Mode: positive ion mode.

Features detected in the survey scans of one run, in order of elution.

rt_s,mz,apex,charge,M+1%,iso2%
995,236.991,8.1e0,-,-,-
996,548.525,2.4e1,-,-,-
996,648.627,2.3e1,-,-,-
996,565.531,2.1e1,-,-,-
996,510.510,1.7e1,-,-,-
996,575.410,1.5e1,-,-,-
996,365.110,6.1e0,-,-,-
996,217.100,2.2e1,-,-,-
996,523.487,1.1e1,-,-,-
996,546.509,1.0e1,-,-,-
996,124.083,9.1e0,-,-,-
997,690.684,1.3e1,-,-,-
998,566.567,4.2e1,-,-,-
998,618.597,2.3e1,-,-,-
998,602.564,2.2e1,-,-,-
998,666.652,1.7e1,-,-,-
998,691.697,9.1e0,-,-,-
998,185.123,8.2e0,-,-,-
998,273.168,3.6e1,-,-,-
998,588.544,2.4e1,-,-,-
999,594.592,3.5e1,-,-,-
999,551.515,2.0e1,-,-,-
999,660.641,2.0e1,-,-,-
999,542.568,1.4e1,-,-,-
999,147.935,1.4e1,-,-,-
999,436.345,3.1e1,-,-,-
999,632.608,2.7e1,-,-,-
999,103.959,2.5e1,-,-,-
999,574.538,1.8e1,-,-,-
999,215.127,1.7e1,-,-,-
999,355.288,1.4e1,-,-,-
999,721.559,1.3e1,-,-,-
999,658.620,1.1e1,-,-,-
1000,624.637,2.3e1,-,-,-
1000,422.341,1.8e1,-,-,-
1000,512.507,1.7e1,-,-,-
1000,549.515,1.3e1,-,-,-
1000,648.644,2.8e1,-,-,-
1000,171.155,1.5e1,-,-,-
1000,560.526,1.2e1,-,-,-
1001,592.573,3.1e1,-,-,-
1001,103.955,2.1e1,-,-,-
1001,171.146,1.0e1,-,-,-
1001,157.091,9.1e0,-,-,-
1001,492.458,1.1e1,-,-,-
1002,783.584,3.8e1,-,-,-
1002,608.621,3.3e1,-,-,-
1002,578.565,3.2e1,-,-,-
1002,564.548,3.2e1,-,-,-
1002,136.023,1.5e1,-,-,-
1002,672.645,1.2e1,-,-,-
1002,186.980,7.1e0,-,-,-
1002,634.622,2.8e1,-,-,-
1002,526.540,2.0e1,-,-,-
1002,609.606,1.8e1,-,-,-
1002,536.515,1.5e1,-,-,-
1002,587.514,1.4e1,-,-,-
1002,702.676,1.3e1,-,-,-
1002,611.185,9.1e0,-,-,-
1003,605.578,1.9e1,-,-,-
1003,149.933,1.5e1,-,-,-
1003,598.606,1.4e1,-,-,-
1003,273.164,3.5e1,-,-,-
1003,443.339,1.8e1,-,-,-
1003,648.654,1.7e1,-,-,-
1003,124.085,1.4e1,-,-,-
1003,105.955,1.2e1,-,-,-
1003,642.590,1.2e1,-,-,-
1004,273.172,4.1e1,-,-,-
1004,608.609,2.9e1,-,-,-
1004,636.627,2.4e1,-,-,-
1004,562.536,2.3e1,-,-,-
1004,664.653,2.0e1,-,-,-
1004,139.993,1.5e1,-,-,-
1004,158.960,1.1e1,-,-,-
1005,538.526,2.0e1,-,-,-
1005,100.510,7.1e0,-,-,-
1005,568.568,2.2e1,-,-,-
1006,622.631,3.2e1,-,-,-
1006,590.564,2.2e1,-,-,-
1006,596.616,2.2e1,-,-,-
1006,577.550,1.7e1,-,-,-
1006,141.950,6.6e0,-,-,-
1006,592.578,3.4e1,-,-,-
1006,549.497,1.6e1,-,-,-
1006,498.503,1.5e1,-,-,-
1006,651.586,8.1e0,-,-,-
1007,646.616,3.0e1,-,-,-
1007,339.339,1.1e1,-,-,-
1007,171.155,9.1e0,-,-,-
1008,618.586,3.6e1,-,-,-
1008,129.988,1.8e1,-,-,-
1008,355.277,1.4e1,-,-,-
1008,508.478,1.3e1,-,-,-
1008,503.431,6.1e0,-,-,-
1008,566.563,3.1e1,-,-,-
1008,102.086,2.0e1,-,-,-
1008,613.533,1.2e1,-,-,-
1009,182.189,2.8e1,-,-,-
1009,543.110,2.0e1,-,-,-
1009,215.124,1.5e1,-,-,-
1009,673.645,1.2e1,-,-,-
1009,130.158,9.1e0,-,-,-
1009,593.423,8.1e0,-,-,-
1009,542.114,2.9e1,-,-,-
1009,537.526,1.7e1,-,-,-
1009,569.592,1.7e1,-,-,-
1009,112.085,1.7e1,-,-,-
1010,550.193,3.4e1,-,-,-
1010,406.332,2.6e1,-,-,-
1010,537.516,2.3e1,-,-,-
1010,609.595,2.1e1,-,-,-
1010,579.567,2.1e1,-,-,-
1010,522.506,2.0e1,-,-,-
1010,124.086,1.1e1,-,-,-
1010,632.603,3.1e1,-,-,-
1010,576.550,2.6e1,-,-,-
1010,636.635,2.5e1,-,-,-
1010,690.692,2.0e1,-,-,-
1010,510.506,1.9e1,-,-,-
1010,512.515,1.5e1,-,-,-
1010,647.617,1.4e1,-,-,-
1010,553.554,1.4e1,-,-,-
1010,259.151,1.1e1,-,-,-
1010,140.996,9.8e0,-,-,-
1010,706.668,8.4e0,-,-,-
1010,171.146,7.0e0,-,-,-
1010,772.223,6.1e0,-,-,-
1011,182.193,3.8e1,-,-,-
1011,578.562,3.3e1,-,-,-
1011,548.513,2.2e1,-,-,-
1011,149.027,2.1e1,-,-,-
1011,676.672,1.6e1,-,-,-
1011,136.025,1.3e1,-,-,-
1011,561.504,1.3e1,-,-,-
1011,526.404,7.6e0,-,-,-
1011,613.625,6.1e0,-,-,-
1011,564.548,2.9e1,-,-,-
1011,602.557,2.2e1,-,-,-
1011,487.366,1.5e1,-,-,-
1012,584.596,1.6e1,-,-,-
1012,170.095,1.4e1,-,-,-
1012,672.644,1.3e1,-,-,-
1012,365.896,1.0e1,-,-,-
1012,606.589,3.7e1,-,-,-
1012,622.632,3.5e1,-,-,-
1012,686.662,1.4e1,-,-,-
1013,621.629,1.7e1,-,-,-
1013,600.546,1.4e1,-,-,-
1013,570.451,1.2e1,-,-,-
1013,518.466,1.0e1,-,-,-
1013,112.116,5.1e0,-,-,-
1013,604.582,3.4e1,-,-,-
1013,226.958,1.6e1,-,-,-
1013,508.480,1.6e1,-,-,-
1013,236.968,7.6e0,-,-,-
1014,568.586,2.7e1,-,-,-
1014,700.656,1.4e1,-,-,-
1014,703.672,8.1e0,-,-,-
1014,594.588,3.6e1,-,-,-
1014,564.540,3.3e1,-,-,-
1014,604.568,2.7e1,-,-,-
1014,588.550,2.0e1,-,-,-
1014,576.530,1.8e1,-,-,-
1014,149.934,9.1e0,-,-,-
1015,393.303,4.1e1,-,-,-
1015,567.566,2.0e1,-,-,-
1015,591.562,1.9e1,-,-,-
1015,535.493,1.5e1,-,-,-
1015,273.167,3.6e1,-,-,-
1015,630.585,2.4e1,-,-,-
1015,487.363,2.4e1,-,-,-
1015,531.373,1.9e1,-,-,-
1015,583.593,1.6e1,-,-,-
1015,532.486,1.1e1,-,-,-
1015,158.969,1.1e1,-,-,-
1016,102.130,4.1e1,-,-,-
1016,648.640,3.1e1,-,-,-
1016,662.655,2.5e1,-,-,-
1016,674.657,2.0e1,-,-,-
1016,546.493,1.9e1,-,-,-
1016,540.545,1.8e1,-,-,-
1016,147.932,1.5e1,-,-,-
1016,105.953,9.1e0,-,-,-
1016,622.616,3.2e1,-,-,-
1016,609.609,1.9e1,-,-,-
1016,141.956,9.1e0,-,-,-
1017,217.107,2.7e1,-,-,-
1017,650.662,2.0e1,-,-,-
1017,607.597,1.7e1,-,-,-
1017,538.532,3.5e1,-,-,-
1017,536.512,2.2e1,-,-,-
1017,661.629,1.8e1,-,-,-
1017,494.467,1.0e1,-,-,-
1017,400.315,1.0e1,-,-,-
1018,566.563,2.9e1,-,-,-
1018,638.656,1.9e1,-,-,-
1019,182.194,3.2e1,-,-,-
1020,374.303,2.5e1,-,-,-
1020,265.967,1.9e1,-,-,-
1020,211.169,3.4e1,-,-,-
1020,313.333,3.0e1,-,-,-
1021,598.485,9.0e0,-,-,-
1022,672.632,2.2e1,-,-,-
1022,619.433,1.4e1,-,-,-
1022,226.949,1.2e1,-,-,-
1022,546.483,1.6e1,-,-,-
1022,257.133,1.1e1,-,-,-
1023,554.564,3.0e1,-,-,-
1023,563.529,2.2e1,-,-,-
1023,704.690,1.8e1,-,-,-
1023,533.472,1.4e1,-,-,-
1023,535.507,1.1e1,-,-,-
1023,326.877,9.1e0,-,-,-
1023,149.024,1.8e1,-,-,-
1023,575.409,1.6e1,-,-,-
1024,552.534,4.3e1,-,-,-
1024,550.525,3.1e1,-,-,-
1024,331.220,1.0e1,-,-,-
1024,112.090,1.8e1,-,-,-
1024,229.145,1.6e1,-,-,-
1024,149.931,1.3e1,-,-,-
1024,259.148,1.2e1,-,-,-
1025,648.640,3.4e1,-,-,-
1025,443.338,3.0e1,-,-,-
1025,539.535,2.0e1,-,-,-
1025,601.541,1.9e1,-,-,-
1025,556.577,1.6e1,-,-,-
1025,568.574,3.7e1,-,-,-
1025,589.546,2.1e1,-,-,-
1025,678.689,2.0e1,-,-,-
1025,642.581,1.9e1,-,-,-
1025,490.426,6.1e0,-,-,-
1026,618.600,3.5e1,-,-,-
1026,581.584,2.9e1,-,-,-
1026,605.571,2.9e1,-,-,-
1026,548.512,2.1e1,-,-,-
1026,547.495,1.9e1,-,-,-
1026,533.478,1.6e1,-,-,-
1026,408.364,1.1e1,-,-,-
1026,565.549,2.5e1,-,-,-
1026,591.565,2.4e1,-,-,-
1027,596.603,4.1e1,-,-,-
1027,664.668,3.2e1,-,-,-
1027,644.602,2.5e1,-,-,-
1027,170.102,1.6e1,-,-,-
1027,728.694,1.1e1,-,-,-
1027,551.520,1.9e1,-,-,-
1027,304.971,1.6e1,-,-,-
1027,421.350,9.8e0,-,-,-
1028,586.534,2.4e1,-,-,-
1028,158.962,2.0e1,-,-,-
1028,136.024,1.2e1,-,-,-
1028,610.616,3.7e1,-,-,-
1028,579.566,3.2e1,-,-,-
1028,616.583,2.7e1,-,-,-
1028,680.488,2.3e1,-,-,-
1028,657.606,1.3e1,-,-,-
1028,715.193,1.0e1,-,-,-
1028,513.528,8.1e0,-,-,-
1029,646.629,3.7e1,-,-,-
1029,538.529,3.4e1,-,-,-
1029,173.085,1.5e1,-,-,-
1029,718.604,7.9e0,-,-,-
1029,406.327,2.5e1,-,-,-
1029,526.424,1.8e1,-,-,-
1029,707.718,1.4e1,-,-,-
1030,636.629,3.9e1,-,-,-
1030,652.657,2.5e1,-,-,-
1030,250.179,2.4e1,-,-,-
1030,421.339,1.6e1,-,-,-
1030,559.497,1.5e1,-,-,-
1030,528.445,8.7e0,-,-,-
1030,567.541,3.1e1,-,-,-
1030,508.485,2.1e1,-,-,-
1030,561.521,2.0e1,-,-,-
1030,619.604,1.9e1,-,-,-
1030,679.673,1.7e1,-,-,-
1031,602.570,2.9e1,-,-,-
1031,520.481,2.5e1,-,-,-
1032,538.523,3.6e1,-,-,-
1032,146.979,3.2e1,-,-,-
1032,536.511,2.8e1,-,-,-
1032,603.561,2.6e1,-,-,-
1032,699.214,2.1e1,-,-,-
1032,568.572,4.0e1,-,-,-
1032,652.679,3.3e1,-,-,-
1032,560.531,2.0e1,-,-,-
1032,393.301,1.5e1,-,-,-
1032,584.614,1.5e1,-,-,-
1032,149.929,1.3e1,-,-,-
1033,564.531,3.9e1,-,-,-
1033,565.548,2.2e1,-,-,-
1033,546.494,1.8e1,-,-,-
1033,494.463,1.7e1,-,-,-
1033,540.560,2.9e1,-,-,-
1033,549.511,2.7e1,-,-,-
1033,548.517,2.7e1,-,-,-
1033,664.665,2.6e1,-,-,-
1033,547.506,1.5e1,-,-,-
1034,576.545,4.1e1,-,-,-
1034,684.196,3.9e1,1,62,-
1034,660.626,3.1e1,-,-,-
1034,553.545,2.4e1,-,-,-
1034,466.413,1.9e1,-,-,-
1034,487.364,4.1e1,-,-,-
1034,563.534,2.4e1,-,-,-
1034,570.581,2.3e1,-,-,-
1034,414.270,1.7e1,-,-,-
1034,136.019,8.1e0,-,-,-
1035,531.394,3.2e1,-,-,-
1035,623.607,3.0e1,-,-,-
1035,539.526,2.7e1,-,-,-
1035,105.956,1.3e1,-,-,-
1035,182.192,3.1e1,-,-,-
1035,581.576,2.9e1,-,-,-
1035,688.658,2.2e1,-,-,-
1035,633.626,2.1e1,-,-,-
1035,586.523,1.8e1,-,-,-
1035,511.493,1.5e1,-,-,-
1036,355.279,3.7e1,-,-,-
1036,674.643,2.9e1,-,-,-
1036,573.499,2.3e1,-,-,-
1036,700.674,2.2e1,-,-,-
1036,601.536,2.1e1,-,-,-
1036,535.497,2.1e1,-,-,-
1036,561.494,1.9e1,-,-,-
1036,581.587,1.9e1,-,-,-
1036,520.491,1.8e1,-,-,-
1036,598.616,1.8e1,-,-,-
1036,636.635,4.0e1,-,-,-
1036,524.516,2.5e1,-,-,-
1036,406.323,2.3e1,-,-,-
1036,587.521,2.3e1,-,-,-
1036,649.637,2.3e1,-,-,-
1036,572.521,1.9e1,-,-,-
1036,654.593,1.4e1,-,-,-
1037,562.520,3.3e1,-,-,-
1037,567.566,2.6e1,-,-,-
1037,613.528,1.2e1,-,-,-
1037,105.951,1.0e1,-,-,-
1037,622.617,4.1e1,-,-,-
1037,582.585,3.8e1,-,-,-
1037,589.548,2.4e1,-,-,-
1037,611.624,2.3e1,-,-,-
1037,136.022,1.3e1,-,-,-
1037,734.753,1.2e1,-,-,-
1037,301.151,9.4e0,-,-,-
1037,184.985,9.3e0,-,-,-
1037,453.425,6.1e0,-,-,-
1038,355.285,3.9e1,-,-,-
1038,576.537,3.5e1,-,-,-
1038,441.300,2.3e1,-,-,-
1038,540.428,1.0e1,-,-,-
1038,550.534,3.9e1,-,-,-
1038,413.270,3.9e1,-,-,-
1038,632.617,3.8e1,-,-,-
1038,575.530,3.0e1,-,-,-
1038,112.088,1.4e1,-,-,-
1038,507.478,1.3e1,-,-,-
1038,480.439,9.2e0,-,-,-
1038,490.433,8.1e0,-,-,-
1039,644.612,3.4e1,-,-,-
1039,574.517,2.4e1,-,-,-
1039,628.576,2.1e1,-,-,-
1039,627.565,1.2e1,-,-,-
1039,111.021,1.2e1,-,-,-
1039,646.619,4.2e1,-,-,-
1039,217.109,2.6e1,-,-,-
1039,670.622,2.0e1,-,-,-
1040,608.608,4.1e1,-,-,-
1040,662.654,3.4e1,-,-,-
1040,652.684,2.8e1,-,-,-
1040,551.521,2.6e1,-,-,-
1040,419.310,2.1e1,-,-,-
1040,555.558,1.8e1,-,-,-
1040,720.740,1.1e1,-,-,-
1040,554.564,3.8e1,-,-,-
1041,624.628,3.8e1,-,-,-
1041,604.578,3.7e1,-,-,-
1041,619.592,2.4e1,-,-,-
1041,603.561,2.2e1,-,-,-
1041,393.310,1.5e1,-,-,-
1041,173.082,1.1e1,-,-,-
1041,265.964,3.5e1,-,-,-
1041,638.658,2.8e1,-,-,-
1041,586.525,2.6e1,-,-,-
1042,550.520,4.1e1,-,-,-
1042,611.636,2.2e1,-,-,-
1042,680.707,1.5e1,-,-,-
1042,494.479,1.4e1,-,-,-
1042,728.691,1.2e1,-,-,-
1042,478.431,9.8e0,-,-,-
1042,628.556,1.7e1,-,-,-
1042,359.237,1.2e1,-,-,-
1043,564.553,4.3e1,-,-,-
1043,536.523,2.9e1,-,-,-
1043,647.629,2.0e1,-,-,-
1043,250.183,1.3e1,-,-,-
1043,683.662,1.0e1,-,-,-
